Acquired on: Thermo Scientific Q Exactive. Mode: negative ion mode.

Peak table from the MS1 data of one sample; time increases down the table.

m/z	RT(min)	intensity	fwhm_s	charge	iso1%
150.001	11.56	7.3e4	147	-	-
214.048	11.56	7.0e4	13	-	-
123.946	11.56	7.0e4	21	-	-
240.022	11.56	6.9e4	13	-	-
247.989	11.56	6.8e4	26	-	-
379.091	11.56	6.0e4	10	-	-
327.181	11.56	5.3e4	14	-	-
176.983	11.56	4.5e4	17	-	-
155.082	11.56	4.4e4	24	-	-
229.009	11.56	4.3e4	116	-	-
114.897	11.56	4.0e4	17	-	-
214.833	11.58	4.5e5	13	-	-
255.132	11.58	4.2e5	8	-	-
76.970	11.58	2.5e5	30	-	-
156.064	11.58	2.3e5	13	-	-
210.999	11.58	2.3e5	34	-	-
222.015	11.58	1.9e5	31	-	-
379.112	11.58	1.8e5	7	-	-
254.106	11.58	1.8e5	10	-	-
203.868	11.58	1.6e5	14	-	-
223.798	11.58	1.6e5	14	-	-
96.969	11.58	1.6e5	24	-	-
148.906	11.58	1.3e5	47	-	-
215.996	11.58	1.2e5	11	-	-
221.154	11.58	1.2e5	14	-	-
171.102	11.58	1.2e5	116	-	-
289.108	11.58	1.1e5	11	-	-
319.127	11.58	1.1e5	8	-	-
315.141	11.58	1.1e5	10	-	-
315.113	11.58	1.1e5	8	-	-
356.171	11.58	1.0e5	26	-	-
192.061	11.58	1.0e5	7	-	-
114.056	11.58	9.7e4	21	-	-
173.004	11.58	8.5e4	21	-	-
164.035	11.58	7.6e4	29	-	-
80.916	11.58	6.0e4	27	-	-
157.050	11.58	5.8e4	24	-	-
284.267	11.58	5.7e4	17	-	-
302.155	11.58	5.5e4	8	-	-
196.025	11.58	5.2e4	21	-	-
294.029	11.58	5.2e4	16	-	-
263.082	11.58	5.2e4	17	-	-
174.954	11.58	5.0e4	23	-	-
220.146	11.58	4.5e4	14	-	-
309.170	11.58	4.2e4	18	-	-
220.971	11.58	4.2e4	16	-	-
309.101	11.58	4.0e4	19	-	-
236.105	11.61	1.3e5	14	-	-
205.867	11.61	1.2e5	17	-	-
216.830	11.61	1.2e5	11	-	-
157.098	11.61	1.0e5	11	-	-
123.945	11.61	1.0e5	20	-	-
238.067	11.61	7.3e4	16	-	-
284.051	11.61	6.7e4	46	-	-
129.019	11.61	5.4e4	8	-	-
208.005	11.61	5.0e4	11	-	-
213.059	11.61	4.9e4	10	-	-
172.007	11.61	4.5e4	10	-	-
145.050	11.61	4.4e4	56	-	-
280.077	11.61	4.1e4	16	-	-
119.947	11.63	1.9e5	21	-	-
135.894	11.63	1.9e5	27	-	-
117.035	11.63	1.5e5	11	-	-
92.928	11.63	9.9e4	19	-	-
173.056	11.63	9.3e4	6	-	-
116.091	11.63	9.0e4	9	-	-
123.858	11.63	8.3e4	17	-	-
121.014	11.63	5.5e4	46	-	-
176.027	11.63	4.7e4	17	-	-
251.067	11.63	4.1e4	13	-	-
171.066	11.65	1.9e5	11	-	-
166.014	11.65	8.5e4	40	-	-
210.015	11.65	5.7e4	28	-	-
110.024	11.65	5.2e4	68	-	-
123.056	11.65	4.0e4	112	-	-
225.015	11.68	2.6e5	33	-	-
174.030	11.68	1.6e5	17	-	-
232.979	11.68	1.1e5	29	-	-
209.934	11.68	7.7e4	21	-	-
314.053	11.68	7.4e4	26	-	-
180.041	11.68	5.2e4	30	-	-
213.015	11.68	4.3e4	38	-	-
329.152	11.68	4.3e4	16	-	-
126.950	11.68	4.2e4	36	-	-
210.931	11.70	2.0e5	23	-	-
149.024	11.70	9.4e4	26	-	-
173.957	11.70	6.9e4	21	-	-
192.911	11.70	5.9e4	26	-	-
94.925	11.70	5.9e4	10	-	-
252.978	11.70	5.9e4	27	-	-
122.024	11.70	5.3e4	12	-	-
356.064	11.70	5.1e4	22	-	-
290.036	11.70	4.7e4	19	-	-
298.022	11.70	4.1e4	20	-	-
195.905	11.73	1.7e5	22	-	-
286.912	11.73	8.0e4	21	-	-
201.049	11.73	7.4e4	19	-	-
137.891	11.73	6.0e4	29	-	-
176.983	11.73	5.4e4	14	-	-
237.950	11.75	4.5e4	19	-	-
236.952	11.77	2.8e5	22	-	-
313.931	11.77	1.6e5	14	-	-
232.924	11.77	7.2e4	19	-	-
188.905	11.77	7.1e4	27	-	-
224.056	11.77	6.3e4	9	-	-
171.957	11.77	4.3e4	20	-	-
278.000	11.80	2.8e5	29	-	-
272.883	11.80	9.6e4	14	-	-
141.071	11.80	5.7e4	21	-	-
123.946	11.80	4.5e4	17	-	-
154.947	11.82	3.3e5	29	-	-
99.006	11.82	2.7e5	31	-	-
165.019	11.82	2.5e5	14	1	8
256.995	11.82	8.5e4	16	-	-
236.992	11.82	6.0e4	20	-	-
204.970	11.82	5.6e4	14	-	-
196.994	11.85	2.1e5	27	-	-
181.009	11.85	9.7e4	16	-	-
320.047	11.85	6.7e4	12	-	-
240.964	11.85	5.4e4	13	-	-
187.097	11.87	1.3e5	9	-	-
140.964	11.87	6.7e4	28	-	-
347.140	11.90	6.9e4	7	-	-
193.910	11.90	5.2e4	26	-	-
348.139	11.92	3.2e5	10	1	10
285.001	11.92	2.4e5	8	-	-
312.988	11.92	1.6e5	14	-	-
219.175	11.92	7.4e4	97	-	-
118.969	11.92	5.3e4	26	-	-
248.973	11.92	5.2e4	24	-	-
246.100	11.94	1.8e5	4	-	-
116.972	11.94	1.2e5	27	-	-
475.132	11.94	9.1e4	14	-	-
74.999	11.97	2.6e5	6	-	-
289.049	11.97	1.2e5	15	-	-
207.058	11.97	8.0e4	13	-	-
216.902	11.97	4.7e4	23	-	-
470.227	11.99	3.6e5	13	-	-
143.023	11.99	3.0e5	22	-	-
469.224	11.99	6.6e4	8	-	-
534.222	11.99	5.7e4	8	-	-
240.155	11.99	5.0e4	13	-	-
125.097	11.99	4.1e4	37	-	-
87.027	12.01	4.4e5	6	-	-
250.076	12.01	3.0e5	36	-	-
94.038	12.01	1.9e5	4	-	-
145.030	12.01	8.6e4	17	-	-
216.830	12.01	6.1e4	21	-	-
326.097	12.01	4.9e4	7	-	-
331.096	12.01	4.6e4	7	-	-
305.023	12.01	4.2e4	17	-	-
110.045	12.04	2.5e5	6	-	-
222.942	12.04	2.1e5	17	-	-
160.089	12.04	1.3e5	13	-	-
283.141	12.04	1.2e5	11	-	-
265.002	12.04	6.5e4	13	-	-
453.150	12.04	5.3e4	8	-	-
246.065	12.04	5.1e4	21	-	-
219.945	12.04	4.3e4	13	-	-
76.012	12.04	4.3e4	23	-	-
212.834	12.06	2.7e5	28	-	-
214.833	12.06	2.2e5	28	-	-
402.161	12.06	1.0e5	15	-	-
169.086	12.06	9.4e4	13	-	-
480.262	12.06	8.4e4	19	-	-
403.086	12.06	6.2e4	11	-	-
120.987	12.06	5.4e4	61	-	-
200.087	12.06	5.3e4	14	-	-
91.003	12.06	5.1e4	24	-	-
469.127	12.06	4.8e4	26	-	-
120.056	12.08	2.7e5	8	-	-
370.928	12.08	1.7e5	21	-	-
301.151	12.08	9.5e4	10	-	-
382.144	12.08	8.9e4	13	-	-
158.082	12.08	7.7e4	43	-	-
243.971	12.08	6.9e4	22	-	-
273.103	12.08	5.4e4	18	-	-
92.024	12.08	5.4e4	17	-	-
277.087	12.11	1.8e5	25	-	-
159.077	12.11	1.2e5	21	-	-
205.051	12.11	1.2e5	34	-	-
407.136	12.11	9.3e4	15	-	-
372.159	12.11	7.7e4	15	-	-
376.142	12.11	7.5e4	10	-	-
484.243	12.11	7.1e4	18	-	-
118.082	12.13	3.4e5	7	-	-
267.079	12.13	3.0e5	32	-	-
138.019	12.13	2.4e5	12	-	-
88.039	12.13	2.4e5	19	-	-
105.072	12.13	2.1e5	7	-	-
334.127	12.13	1.9e5	26	-	-
149.113	12.13	1.7e5	8	-	-
371.390	12.13	1.5e5	7	-	-
350.155	12.13	1.2e5	21	-	-
275.108	12.13	1.1e5	15	-	-
249.068	12.13	1.0e5	17	-	-
365.139	12.13	8.6e4	15	-	-
71.032	12.13	8.5e4	10	-	-
71.013	12.13	7.8e4	28	-	-
121.041	12.13	7.4e4	15	-	-
123.004	12.15	4.2e5	17	-	-
120.056	12.15	4.1e5	14	-	-
166.996	12.15	3.5e5	19	-	-
479.258	12.15	3.4e5	28	-	-
105.003	12.15	3.2e5	21	-	-
183.992	12.15	2.5e5	19	-	-
225.054	12.15	2.5e5	24	-	-
148.996	12.15	2.4e5	19	-	-
370.933	12.15	2.4e5	19	-	-
365.146	12.15	1.5e5	24	-	-
93.038	12.15	1.1e5	19	-	-
124.052	12.15	9.7e4	14	-	-
136.000	12.15	9.1e4	19	-	-
219.007	12.15	9.1e4	11	-	-
230.078	12.15	8.8e4	19	-	-
89.991	12.15	8.5e4	22	-	-
86.024	12.15	7.9e4	7	-	-
154.001	12.15	7.3e4	21	-	-
329.085	12.15	7.2e4	19	-	-
155.026	12.15	7.0e4	12	-	-
123.091	12.17	4.3e5	8	-	-
102.046	12.17	4.2e5	19	-	-
219.046	12.17	1.8e5	28	-	-
152.055	12.17	1.3e5	18	-	-
270.092	12.17	1.1e5	17	-	-
100.004	12.17	9.3e4	12	-	-
267.000	12.17	7.3e4	27	-	-
110.045	12.20	4.4e5	10	-	-
369.152	12.20	4.3e5	15	-	-
327.087	12.20	2.9e5	28	-	-
117.928	12.20	1.9e5	48	-	-
377.138	12.20	1.9e5	26	-	-
413.115	12.20	1.7e5	19	-	-
564.232	12.20	1.7e5	28	-	-
201.071	12.20	1.5e5	28	-	-
165.058	12.20	1.5e5	11	-	-
287.089	12.20	1.1e5	19	-	-
281.037	12.20	1.1e5	24	-	-
185.029	12.20	7.0e4	19	-	-
189.084	12.20	4.3e4	10	-	-
117.033	12.22	4.3e5	17	-	-
179.056	12.22	4.1e5	19	-	-
243.090	12.22	3.9e5	17	-	-
186.077	12.22	3.4e5	19	-	-
343.065	12.22	2.9e5	26	-	-
371.387	12.22	2.8e5	15	-	-
196.061	12.22	2.7e5	32	-	-
86.051	12.22	2.6e5	19	-	-
316.170	12.22	2.3e5	22	-	-
261.092	12.22	2.3e5	17	-	-
223.156	12.22	2.0e5	26	-	-
228.082	12.22	2.0e5	19	-	-
99.027	12.22	2.0e5	17	-	-
211.072	12.22	2.0e5	25	-	-
278.117	12.22	1.9e5	18	-	-
248.195	12.22	1.8e5	32	-	-
214.072	12.22	1.4e5	21	-	-
116.034	12.22	1.1e5	10	-	-
143.011	12.22	9.8e4	8	-	-
267.066	12.22	8.9e4	22	-	-
138.056	12.22	8.9e4	21	-	-
170.082	12.22	8.7e4	7	-	-
353.149	12.22	8.2e4	10	-	-
283.053	12.22	8.1e4	15	-	-
378.912	12.22	7.9e4	15	-	-
199.055	12.22	7.5e4	41	-	-
107.053	12.22	7.3e4	8	-	-
147.048	12.22	7.2e4	21	-	-
150.056	12.22	7.2e4	12	-	-
251.097	12.22	4.3e4	21	-	-
104.062	12.24	3.4e5	18	-	-
281.107	12.24	2.7e5	24	-	-
156.027	12.24	1.8e5	36	-	-
130.041	12.24	1.8e5	17	-	-
453.162	12.24	1.7e5	22	-	-
232.076	12.24	1.7e5	18	-	-
430.177	12.24	1.6e5	15	-	-
107.042	12.24	1.5e5	17	-	-
205.867	12.24	1.4e5	25	-	-
379.380	12.24	1.3e5	24	-	-
156.066	12.24	1.2e5	21	-	-
397.155	12.24	1.2e5	7	-	-
222.058	12.24	1.2e5	28	-	-
113.024	12.24	1.0e5	18	-	-
168.069	12.24	1.0e5	12	-	-
308.128	12.24	9.9e4	12	-	-
88.004	12.24	9.8e4	31	-	-
317.117	12.24	9.5e4	22	-	-
215.032	12.24	8.2e4	17	-	-
274.087	12.24	7.4e4	15	-	-
220.153	12.24	7.2e4	15	-	-
77.015	12.27	2.4e5	25	-	-
229.066	12.27	1.9e5	25	-	-
232.084	12.27	1.5e5	11	-	-
239.077	12.27	1.4e5	15	-	-
307.113	12.27	1.3e5	18	-	-
75.063	12.27	1.3e5	19	-	-
343.074	12.27	9.2e4	13	-	-
182.066	12.27	8.6e4	12	-	-
96.009	12.27	8.5e4	12	-	-
134.036	12.27	7.9e4	36	-	-
138.067	12.27	7.9e4	7	-	-
161.045	12.27	7.2e4	12	-	-
103.031	12.27	7.1e4	12	-	-
116.035	12.27	6.7e4	8	-	-
123.005	12.29	4.2e5	15	-	-
166.997	12.29	3.5e5	17	-	-
105.003	12.29	3.1e5	18	-	-
183.994	12.29	2.4e5	17	-	-
148.997	12.29	2.2e5	11	-	-
121.032	12.29	2.1e5	22	-	-
564.224	12.29	1.8e5	26	-	-
222.944	12.29	1.8e5	25	-	-
185.102	12.29	1.7e5	17	-	-
203.868	12.29	1.5e5	28	-	-
232.012	12.29	1.3e5	25	-	-
563.229	12.29	1.0e5	18	-	-
89.992	12.29	9.0e4	8	-	-
222.059	12.29	8.0e4	13	-	-
116.025	12.29	7.3e4	18	-	-
185.117	12.29	7.3e4	24	-	-
89.016	12.29	6.7e4	10	-	-
249.075	12.29	5.2e4	36	-	-
143.023	12.31	2.9e5	7	-	-
183.060	12.31	2.6e5	28	-	-
378.908	12.31	1.2e5	14	-	-
136.001	12.31	1.1e5	7	-	-
224.055	12.31	6.5e4	17	-	-
85.029	12.31	6.1e4	142	-	-
185.124	12.31	5.2e4	11	-	-
227.086	12.34	2.8e5	28	-	-
174.037	12.34	1.1e5	34	-	-
258.073	12.34	7.9e4	28	-	-
136.862	12.34	5.9e4	10	-	-
265.002	12.34	4.5e4	20	-	-
184.997	12.36	4.5e5	6	-	-
212.067	12.36	2.3e5	21	-	-
152.046	12.36	1.6e5	21	-	-
106.041	12.36	1.4e5	13	-	-
243.081	12.36	1.3e5	28	-	-
221.800	12.36	6.5e4	8	-	-
108.029	12.36	6.5e4	20	-	-
181.054	12.36	5.6e4	25	-	-
153.067	12.36	4.6e4	15	-	-
137.027	12.38	7.4e4	24	-	-
142.051	12.38	5.9e4	112	-	-
165.050	12.38	5.5e4	39	-	-
118.051	12.38	5.0e4	8	-	-
400.155	12.38	4.9e4	15	-	-
165.019	12.41	3.0e5	10	-	-
289.049	12.41	1.3e5	14	-	-
262.123	12.41	1.3e5	10	-	-
393.141	12.41	1.3e5	35	-	-
322.144	12.41	1.0e5	11	-	-
168.041	12.41	8.6e4	21	-	-
136.863	12.41	7.4e4	19	-	-
331.096	12.41	6.2e4	10	-	-
241.217	12.41	4.4e4	24	-	-
225.124	12.41	4.2e4	7	-	-
244.113	12.43	3.3e5	20	-	-
143.023	12.43	2.9e5	14	-	-
197.039	12.43	1.5e5	20	-	-
134.866	12.43	1.2e5	29	-	-
298.099	12.43	1.2e5	9	-	-
425.068	12.43	7.6e4	47	-	-
475.132	12.43	7.1e4	10	-	-
216.900	12.43	5.3e4	13	-	-
125.035	12.43	4.2e4	141	-	-
123.858	12.43	4.1e4	32	-	-
135.971	12.48	1.8e5	91	-	-
118.969	12.48	4.7e4	50	-	-
285.001	12.50	2.1e5	13	-	-
234.048	12.50	1.9e5	20	-	-
116.972	12.50	1.3e5	42	-	-
192.958	12.50	9.2e4	32	-	-
377.130	12.50	5.0e4	9	-	-
325.118	12.50	4.1e4	7	-	-
74.015	12.55	6.0e4	30	-	-
236.045	12.57	6.3e4	17	-	-
173.081	12.57	4.7e4	13	-	-
220.949	12.57	4.4e4	19	-	-
261.067	12.60	2.9e5	22	-	-
186.103	12.60	2.5e5	58	-	-
246.056	12.60	1.2e5	20	-	-
219.037	12.60	1.2e5	22	-	-
152.035	12.60	6.0e4	142	-	-
326.049	12.60	5.6e4	19	-	-
233.052	12.60	5.3e4	19	-	-
112.985	12.67	1.1e5	137	-	-
121.014	12.72	4.3e4	100	-	-
140.963	12.74	7.4e4	28	-	-
119.947	12.74	7.0e4	38	-	-
173.957	12.74	5.6e4	15	-	-
246.981	12.74	5.2e4	43	-	-
208.934	12.77	2.4e5	78	-	-
135.045	12.82	2.2e5	210	-	-
148.906	12.82	9.2e4	31	-	-
155.874	12.82	5.1e4	44	-	-
204.970	12.87	6.6e4	40	-	-
173.957	12.87	6.3e4	6	-	-
